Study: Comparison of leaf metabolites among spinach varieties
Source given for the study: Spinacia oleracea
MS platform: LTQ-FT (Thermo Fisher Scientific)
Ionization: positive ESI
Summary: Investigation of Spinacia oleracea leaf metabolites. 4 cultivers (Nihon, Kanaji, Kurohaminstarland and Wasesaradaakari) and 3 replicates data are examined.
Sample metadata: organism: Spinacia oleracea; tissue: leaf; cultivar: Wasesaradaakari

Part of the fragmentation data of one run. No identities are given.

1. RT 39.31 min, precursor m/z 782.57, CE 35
mz,intensity
456.39,19
500.30,81
502.73,53
504.21,47
519.79,30
522.45,31
579.85,37
599.43,41
620.79,23
623.42,23
624.38,58
640.99,34
708.52,37
721.32,31
736.09,34
737.47,52
756.60,23
764.06,100

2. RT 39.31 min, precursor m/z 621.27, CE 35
mz,intensity
529.28,2
533.21,5
561.28,100
562.24,6
589.17,9
593.25,27

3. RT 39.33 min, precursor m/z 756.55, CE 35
mz,intensity
300.18,6
350.04,3
419.07,15
476.56,18
478.43,65
496.34,63
500.31,100
518.47,6
600.11,6
615.41,15
681.51,2

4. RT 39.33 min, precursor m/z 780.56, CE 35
mz,intensity
291.52,9
317.24,8
478.30,36
500.35,57
502.44,27
504.31,14
518.44,25
521.39,9
527.38,12
597.17,22
618.49,21
639.79,9
655.84,10
669.37,22
678.28,38
720.23,100
721.57,20
762.31,25

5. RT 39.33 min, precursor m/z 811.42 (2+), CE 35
mz,intensity
666.35,16
680.22,46
680.98,15
722.74,11
727.65,3
728.45,4
736.73,100
737.44,23
788.49,23
793.54,10
995.45,4
1065.46,5
1066.42,6
1164.64,10
1165.60,15
1166.70,4
1221.55,3
1222.52,7

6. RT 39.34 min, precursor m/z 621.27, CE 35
mz,intensity
533.26,5
561.23,100
562.24,5
589.25,10
593.28,29

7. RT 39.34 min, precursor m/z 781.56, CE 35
mz,intensity
261.49,9
480.58,8
500.29,100
501.02,36
502.47,45
518.18,31
519.27,10
534.28,8
553.43,13
558.77,8
609.33,21
640.48,10
653.00,13
669.48,14
698.49,13
721.33,15
722.39,13
757.38,10

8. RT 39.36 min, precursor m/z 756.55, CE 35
mz,intensity
363.31,21
478.20,42
494.18,7
496.20,100
500.21,33
573.09,20
593.91,10
600.49,11
709.49,11
724.37,37

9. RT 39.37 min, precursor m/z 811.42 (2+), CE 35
mz,intensity
665.87,4
666.52,13
680.38,43
722.78,12
723.57,2
727.98,4
736.90,100
737.98,3
788.58,19
793.61,9
802.15,4
995.29,4
1065.48,2
1066.43,6
1164.66,8
1165.56,13
1166.63,4
1222.53,5

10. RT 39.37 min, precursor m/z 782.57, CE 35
mz,intensity
367.35,40
500.43,46
501.22,25
502.47,100
503.54,56
504.23,52
518.46,32
519.47,45
520.59,35
522.52,39
597.34,69
641.38,68
652.57,25
690.31,29
707.75,28
730.94,55
759.46,31
764.43,37

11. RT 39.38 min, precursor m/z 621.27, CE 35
mz,intensity
487.32,2
529.17,2
533.25,6
561.24,100
562.28,6
589.19,10
593.29,32

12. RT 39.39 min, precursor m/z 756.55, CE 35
mz,intensity
418.93,27
431.55,10
441.26,7
469.84,43
478.39,50
496.33,100
500.40,50
533.40,6
594.11,31
599.85,14
600.65,4
602.25,9
609.41,13
613.97,11
658.76,13
738.14,16

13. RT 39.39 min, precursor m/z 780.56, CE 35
mz,intensity
489.29,7
500.34,86
502.24,97
518.36,68
554.30,20
569.21,12
596.40,15
597.44,17
611.74,21
623.47,16
639.38,10
658.92,8
720.37,100
721.46,17
734.28,10
735.26,14
744.42,15
762.71,10

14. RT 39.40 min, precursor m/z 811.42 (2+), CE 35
mz,intensity
665.74,4
666.52,15
680.25,59
680.94,15
722.97,19
728.11,9
736.75,100
737.47,40
788.44,23
793.61,13
794.41,5
1065.47,5
1066.50,6
1164.62,10
1165.58,21
1166.60,5
1221.66,4
1222.53,7

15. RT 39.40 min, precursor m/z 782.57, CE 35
mz,intensity
385.56,72
389.06,59
398.09,77
441.25,73
479.17,46
499.10,86
500.27,94
501.47,80
503.59,100
518.24,49
520.40,98
597.49,93
642.02,84
684.71,49
707.96,45
723.49,65
764.12,69
764.77,54

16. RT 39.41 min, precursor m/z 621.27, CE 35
mz,intensity
487.26,2
529.11,2
533.30,4
561.23,100
562.21,6
589.20,10
593.25,29
594.27,2

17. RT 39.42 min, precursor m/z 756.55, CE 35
mz,intensity
477.27,37
478.31,76
496.48,23
500.30,100
518.10,28
573.42,30
599.39,5
600.51,31
601.60,18
615.64,18
626.08,11
710.27,9

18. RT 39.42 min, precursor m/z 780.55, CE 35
mz,intensity
309.45,14
443.34,15
500.35,56
502.49,62
518.34,100
520.41,23
574.43,28
596.01,17
597.41,11
686.47,21
697.44,8
705.91,34
720.34,95
721.24,74
737.34,31
761.88,13
762.63,27
764.35,22

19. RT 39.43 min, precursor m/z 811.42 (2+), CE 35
mz,intensity
666.21,15
679.91,24
680.53,41
722.80,13
727.64,4
736.75,100
737.47,16
788.16,17
788.96,6
793.11,6
793.96,5
1065.47,6
1066.46,7
1164.54,11
1165.52,16
1166.49,5
1221.52,5
1222.56,8

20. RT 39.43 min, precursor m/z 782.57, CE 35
mz,intensity
502.16,100
503.15,54
504.54,13
513.10,11
518.20,31
520.20,45
520.93,25
522.29,40
580.38,13
596.91,36
597.76,34
606.50,28
610.66,19
641.48,47
653.09,17
684.45,14
736.18,15
764.04,26

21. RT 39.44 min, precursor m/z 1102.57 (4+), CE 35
mz,intensity
339.06,10
392.35,6
485.26,18
486.24,15
487.22,5
608.28,7
647.31,18
648.25,23
665.28,82
666.37,100
712.24,5
892.17,20
893.16,7
971.33,7
989.39,6
1044.39,35
1084.56,35
1177.40,8

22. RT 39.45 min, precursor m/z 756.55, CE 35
mz,intensity
474.01,33
478.45,8
496.32,65
500.40,99
521.52,12
553.25,51
573.47,14
594.11,100
600.62,76
601.22,20
615.51,51

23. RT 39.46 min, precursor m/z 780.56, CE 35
mz,intensity
455.65,10
488.32,13
500.36,81
501.28,12
502.27,100
517.26,10
518.22,16
548.79,16
596.03,15
596.67,11
597.65,37
623.23,13
697.14,32
703.67,20
720.39,53
721.40,12
735.27,24
763.35,17

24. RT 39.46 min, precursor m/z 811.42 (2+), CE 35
mz,intensity
666.21,12
667.03,6
680.26,48
681.01,11
722.77,13
723.54,6
727.72,7
728.53,6
736.73,100
737.51,40
788.49,28
793.37,8
995.45,4
1066.54,9
1164.71,9
1165.61,20
1166.63,7
1222.55,9

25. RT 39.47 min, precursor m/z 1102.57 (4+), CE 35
mz,intensity
485.21,30
486.16,14
487.10,6
607.31,10
608.40,8
633.30,8
647.23,7
648.25,23
665.29,74
666.29,100
746.28,9
835.51,6
892.51,9
893.31,8
971.57,5
989.50,9
1044.45,40
1084.71,47

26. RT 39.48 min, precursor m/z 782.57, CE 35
mz,intensity
440.67,28
464.14,23
500.43,73
501.47,60
502.39,96
504.43,32
518.42,84
519.38,89
553.74,100
598.35,37
604.00,29
610.36,23
641.33,34
664.54,47
694.48,24
736.61,28
764.28,42
765.08,34

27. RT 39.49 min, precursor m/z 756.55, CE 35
mz,intensity
419.40,4
478.32,100
496.30,81
500.21,52
600.06,43
600.68,2
601.59,5
602.22,12
608.99,16
615.62,9

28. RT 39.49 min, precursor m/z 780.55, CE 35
mz,intensity
397.14,20
448.86,26
500.39,91
502.39,92
518.27,29
573.26,44
574.30,20
595.47,22
596.46,25
608.45,34
639.61,26
640.26,21
641.11,19
655.72,42
697.19,19
704.28,25
720.37,100
721.41,55

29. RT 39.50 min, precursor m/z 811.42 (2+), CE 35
mz,intensity
666.16,15
666.92,5
680.20,49
680.83,16
722.93,17
727.80,5
736.76,100
737.45,27
788.45,23
793.37,4
793.98,8
995.43,4
1065.45,5
1066.48,8
1164.51,10
1165.49,20
1166.53,8
1222.66,6

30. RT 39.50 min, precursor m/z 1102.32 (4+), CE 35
mz,intensity
339.18,11
485.17,28
486.31,27
504.30,7
599.17,9
608.49,10
633.43,10
647.37,14
648.30,37
665.20,79
666.32,100
874.57,8
876.14,11
892.90,8
893.54,7
989.23,6
1044.29,26
1084.70,36

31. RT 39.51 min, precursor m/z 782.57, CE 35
mz,intensity
353.10,20
359.29,44
499.37,28
500.33,56
502.21,46
503.30,27
520.49,40
521.85,60
610.50,100
625.04,23
640.43,62
641.05,20
680.40,33
701.51,20
707.90,45
751.26,28
757.44,34
764.17,21

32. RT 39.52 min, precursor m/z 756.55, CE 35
mz,intensity
317.23,18
320.30,6
478.33,100
495.15,9
496.35,75
500.24,74
518.09,7
573.78,6
599.93,6
600.75,23
667.70,52
700.36,32
728.28,21
737.27,7
739.06,4

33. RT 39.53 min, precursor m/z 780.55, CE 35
mz,intensity
315.96,9
478.89,8
486.49,10
500.45,100
501.60,33
502.31,33
518.34,38
519.81,7
520.46,11
524.45,10
595.90,10
596.51,16
597.53,18
620.32,13
720.41,91
721.29,38
736.42,9
761.08,9

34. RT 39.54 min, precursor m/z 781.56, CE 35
mz,intensity
341.05,12
399.15,23
465.44,17
478.59,12
500.17,61
501.27,10
502.21,47
503.33,65
518.29,100
519.18,17
520.46,27
521.39,31
573.39,22
597.47,48
619.25,14
655.58,11
722.25,15
763.55,19

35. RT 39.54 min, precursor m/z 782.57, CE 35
mz,intensity
319.44,13
385.43,23
414.89,15
478.45,16
483.41,25
500.31,52
501.70,61
502.36,37
503.03,26
504.51,37
518.27,15
520.39,38
555.49,16
597.54,28
598.52,26
599.49,16
641.45,100
707.89,20

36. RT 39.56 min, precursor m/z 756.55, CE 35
mz,intensity
211.28,9
438.30,16
478.52,14
494.40,7
496.31,3
500.60,100
518.01,11
547.13,6
573.67,4
601.49,32
640.24,7
693.21,12

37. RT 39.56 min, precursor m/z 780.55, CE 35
mz,intensity
354.26,8
500.49,100
502.29,67
503.35,26
518.29,39
520.28,70
525.82,24
618.71,24
641.37,13
663.07,17
687.05,8
697.47,9
705.49,20
716.27,16
720.42,80
721.28,70
743.67,17
762.17,29

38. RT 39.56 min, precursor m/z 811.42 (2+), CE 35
mz,intensity
666.16,21
680.22,51
681.06,18
722.39,4
723.06,22
728.11,11
736.75,100
737.44,59
788.52,36
793.61,7
802.03,4
1065.61,6
1066.49,9
1164.52,12
1165.60,22
1166.55,7
1221.65,6
1222.51,6

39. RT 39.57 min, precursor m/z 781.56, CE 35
mz,intensity
500.35,59
501.18,24
502.10,100
502.76,37
503.79,22
518.49,16
519.50,31
520.38,25
521.18,17
558.29,14
596.38,22
604.66,31
609.28,16
619.07,32
676.75,13
721.25,24
762.99,52
763.83,18

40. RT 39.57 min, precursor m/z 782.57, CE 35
mz,intensity
425.67,45
446.73,49
499.80,34
500.46,79
502.43,45
503.32,38
504.36,79
518.20,35
519.42,100
520.83,60
522.28,61
597.55,58
619.64,82
641.45,55
651.84,62
746.70,35
750.36,67
764.40,79

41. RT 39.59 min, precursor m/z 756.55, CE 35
mz,intensity
364.18,4
441.46,9
478.17,47
496.38,60
500.17,100
500.79,16
503.68,8
573.63,7
599.99,4
601.37,6
615.60,9
627.60,15

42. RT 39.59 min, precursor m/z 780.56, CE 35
mz,intensity
303.35,8
462.37,12
469.18,39
479.33,24
500.34,83
501.48,11
502.49,100
514.35,8
518.29,18
520.39,20
564.16,11
597.50,14
608.60,17
652.37,10
719.17,10
720.34,90
759.17,17
762.44,15

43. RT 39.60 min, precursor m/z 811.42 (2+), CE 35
mz,intensity
666.17,17
679.82,14
680.47,50
681.39,8
723.00,18
736.77,100
737.45,28
788.58,23
793.49,13
794.31,5
994.31,4
995.44,5
1065.65,6
1066.49,8
1164.48,10
1165.54,20
1166.48,6
1222.54,10

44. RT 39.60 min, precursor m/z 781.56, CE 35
mz,intensity
443.28,24
451.31,51
500.34,97
501.27,14
502.29,100
503.25,30
518.78,64
520.50,20
529.13,28
597.46,18
640.89,21
698.40,15
703.49,14
704.87,13
707.95,15
721.20,98
744.95,22
763.44,17

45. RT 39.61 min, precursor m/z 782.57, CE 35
mz,intensity
317.50,26
378.34,24
385.29,37
502.27,70
504.55,25
519.28,41
520.34,55
597.50,70
603.64,27
610.43,45
616.15,28
641.31,77
672.39,29
723.29,28
730.43,37
739.10,28
764.31,100
770.74,74

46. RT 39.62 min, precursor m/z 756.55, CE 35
mz,intensity
319.13,9
418.89,9
422.52,8
449.52,17
478.33,33
496.40,100
499.84,36
500.45,82
594.65,7
609.40,13
693.13,43
732.14,13
737.60,14

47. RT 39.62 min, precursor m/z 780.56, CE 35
mz,intensity
383.05,12
441.02,13
486.53,14
500.25,100
501.40,15
502.26,98
520.22,20
583.61,31
597.41,33
604.55,18
619.52,27
638.77,33
663.55,25
676.25,19
721.52,12
737.63,33
749.37,25
761.28,24

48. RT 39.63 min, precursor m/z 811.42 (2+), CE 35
mz,intensity
666.19,12
667.02,4
680.37,63
722.89,15
727.77,3
728.42,4
736.73,100
737.52,30
788.49,23
793.67,11
802.04,3
995.29,5
1065.48,4
1066.41,7
1164.46,7
1165.47,14
1166.59,5
1222.54,7

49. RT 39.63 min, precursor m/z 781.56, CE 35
mz,intensity
259.21,33
317.37,16
459.02,14
480.63,14
486.42,28
500.25,100
501.36,32
502.41,39
503.36,13
518.31,62
519.12,29
520.29,48
521.60,13
548.07,16
597.46,17
705.58,13
721.38,31
763.42,40

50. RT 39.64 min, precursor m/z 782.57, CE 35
mz,intensity
321.31,15
460.14,30
478.09,15
500.25,100
501.31,36
502.36,28
503.30,37
519.29,18
520.31,36
521.52,18
522.23,18
553.98,23
615.95,31
628.42,24
641.49,42
656.51,16
708.34,41
764.21,93

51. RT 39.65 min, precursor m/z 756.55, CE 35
mz,intensity
260.97,13
266.39,15
380.41,7
420.44,7
422.53,19
454.34,4
478.20,23
496.23,100
500.32,45
573.73,6
600.00,7
600.79,5
601.50,3
614.26,21
643.07,4
680.25,4
702.36,8
703.54,7

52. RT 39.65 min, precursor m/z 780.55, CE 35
mz,intensity
290.25,26
387.21,20
500.25,64
501.11,39
502.37,100
518.47,52
519.37,9
595.33,7
596.38,19
655.35,9
676.49,18
678.65,16
682.42,8
688.39,18
720.45,9
721.39,19
732.05,7
762.47,8

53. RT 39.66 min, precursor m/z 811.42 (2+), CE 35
mz,intensity
666.20,10
667.05,4
680.27,54
680.95,15
722.80,15
723.49,6
736.77,100
737.44,27
788.44,25
793.61,9
995.53,4
1065.38,5
1066.47,8
1164.64,8
1165.57,17
1166.61,6
1221.60,5
1222.53,10

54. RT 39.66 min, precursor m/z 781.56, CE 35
mz,intensity
359.60,11
453.74,19
500.43,67
502.16,100
503.30,98
518.50,30
520.07,43
574.30,14
597.33,13
606.23,29
640.59,23
641.62,17
658.05,13
669.43,21
721.05,21
737.14,26
762.66,24
763.30,18

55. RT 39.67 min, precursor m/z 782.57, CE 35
mz,intensity
362.88,57
461.39,31
478.47,44
500.32,40
501.46,72
502.50,64
503.64,48
513.74,52
518.55,95
519.59,38
563.85,27
597.20,54
599.30,38
610.08,100
641.71,46
685.15,35
739.40,33
759.76,54

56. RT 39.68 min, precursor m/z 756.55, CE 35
mz,intensity
258.33,3
321.02,7
389.38,6
456.27,4
478.47,53
494.63,8
496.34,100
500.28,93
502.45,4
518.50,7
573.71,6
599.17,6
600.61,4
601.45,4
615.49,3
713.38,9

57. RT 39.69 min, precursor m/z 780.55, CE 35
mz,intensity
384.74,10
500.34,86
502.49,91
518.38,67
520.37,31
549.16,9
597.42,30
618.89,12
638.15,8
639.32,7
663.30,7
676.56,7
682.53,10
697.18,13
720.47,100
721.59,11
736.23,11
763.65,6

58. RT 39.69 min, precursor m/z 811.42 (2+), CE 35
mz,intensity
666.10,8
666.77,4
680.36,49
722.80,11
723.53,4
728.01,5
736.89,100
737.85,5
788.31,12
789.01,7
793.57,10
1065.49,5
1066.48,4
1164.54,7
1165.55,12
1166.54,4
1221.50,3
1222.55,6

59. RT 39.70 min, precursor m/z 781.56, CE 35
mz,intensity
401.16,15
441.25,20
452.84,41
500.31,53
501.36,17
502.42,100
503.55,50
518.15,30
519.22,79
520.27,32
537.85,14
597.36,21
598.23,22
721.51,56
722.28,20
737.40,20
762.98,45
771.98,18

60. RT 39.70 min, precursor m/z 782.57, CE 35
mz,intensity
385.38,26
433.99,47
444.32,27
447.00,26
500.41,61
501.45,32
502.50,100
503.46,32
504.38,97
518.06,18
520.43,77
521.35,16
597.65,24
612.75,21
633.80,43
723.07,15
739.29,30
764.39,14

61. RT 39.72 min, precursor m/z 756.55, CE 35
mz,intensity
431.15,6
478.26,50
494.37,39
496.18,100
496.89,7
500.31,56
518.31,24
571.13,5
573.55,18
599.41,7
600.52,17
614.28,8
693.29,11
706.19,28
713.63,12
720.45,30
739.45,6
740.80,17

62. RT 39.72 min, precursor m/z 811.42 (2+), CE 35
mz,intensity
666.37,16
679.84,11
680.45,44
722.98,16
727.99,5
736.76,100
737.50,36
788.58,19
793.70,12
801.98,2
994.47,2
995.53,4
1065.35,3
1066.47,7
1164.61,11
1165.57,15
1166.49,5
1222.50,7

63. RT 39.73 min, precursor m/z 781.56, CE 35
mz,intensity
359.41,27
365.10,14
397.15,15
478.40,27
499.91,29
500.62,52
501.87,42
502.59,55
518.30,100
519.36,55
520.49,19
597.39,29
614.36,16
651.27,27
683.12,24
721.29,49
722.28,14
745.68,15

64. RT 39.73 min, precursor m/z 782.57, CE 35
mz,intensity
500.40,56
501.51,33
503.59,41
518.61,48
519.41,44
522.45,47
553.58,61
566.96,31
599.44,48
610.29,59
641.12,45
641.73,31
707.63,100
721.37,31
731.57,44
736.33,30
739.43,38
746.54,39

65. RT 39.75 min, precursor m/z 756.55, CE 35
mz,intensity
455.25,6
478.50,59
496.29,100
499.97,69
500.61,53
502.44,9
518.37,14
519.32,27
520.16,17
599.48,23
600.58,75
615.51,3
695.69,35
729.09,10

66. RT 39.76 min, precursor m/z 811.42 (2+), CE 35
mz,intensity
666.24,11
667.00,3
680.19,42
680.91,13
722.79,10
723.51,4
728.47,6
736.91,100
737.90,4
788.49,20
793.72,6
995.37,3
1065.35,4
1066.41,6
1164.62,7
1165.59,15
1221.74,4
1222.55,6

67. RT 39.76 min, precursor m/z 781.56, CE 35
mz,intensity
290.15,14
308.29,11
358.14,12
500.29,100
501.53,67
502.31,57
503.36,18
518.33,27
521.52,17
553.41,18
573.51,10
597.42,58
598.48,15
601.54,11
618.46,23
639.44,56
721.34,36
764.57,12

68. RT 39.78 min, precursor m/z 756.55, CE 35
mz,intensity
361.39,6
419.55,17
476.32,10
478.40,46
496.33,55
500.20,100
575.88,12
599.46,7
614.79,7
636.23,19
644.33,10
657.56,22
702.22,5
709.88,3
737.28,8

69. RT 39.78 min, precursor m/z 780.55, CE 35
mz,intensity
275.34,3
467.21,23
484.29,5
495.51,9
500.45,38
517.11,9
518.26,4
595.13,9
596.47,17
629.83,10
651.20,14
682.53,12
697.25,23
717.40,15
720.35,100
762.07,14

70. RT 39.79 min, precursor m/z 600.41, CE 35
mz,intensity
203.26,15
221.16,100
222.26,52
247.09,13
288.31,9
299.33,12
300.32,12
366.40,9
391.11,23
392.32,40
420.28,13
428.39,35
453.92,10
507.16,20
508.29,49
564.50,12
581.34,10
582.29,56

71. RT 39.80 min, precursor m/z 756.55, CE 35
mz,intensity
365.24,45
444.31,13
478.48,26
496.34,100
500.44,92
518.55,11
573.41,27
600.43,44
614.55,10
615.70,38
693.31,15
729.95,10

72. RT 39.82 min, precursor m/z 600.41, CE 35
mz,intensity
203.23,13
207.18,7
221.21,100
222.29,49
247.36,7
248.27,7
299.42,12
300.30,8
391.22,23
392.30,28
420.30,11
427.27,15
428.36,22
507.30,19
508.30,37
564.32,10
581.34,21
582.33,46

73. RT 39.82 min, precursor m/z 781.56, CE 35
mz,intensity
274.81,11
436.23,16
457.22,18
500.37,100
501.25,10
502.30,78
503.35,62
518.36,69
519.38,21
527.42,31
671.25,31
676.51,19
721.32,41
731.49,27
735.25,15
738.12,12
763.31,43
771.91,40

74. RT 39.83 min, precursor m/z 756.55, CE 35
mz,intensity
478.12,6
496.16,60
500.34,100
548.20,18
573.31,16
600.40,51
609.14,27
615.15,45
712.47,9
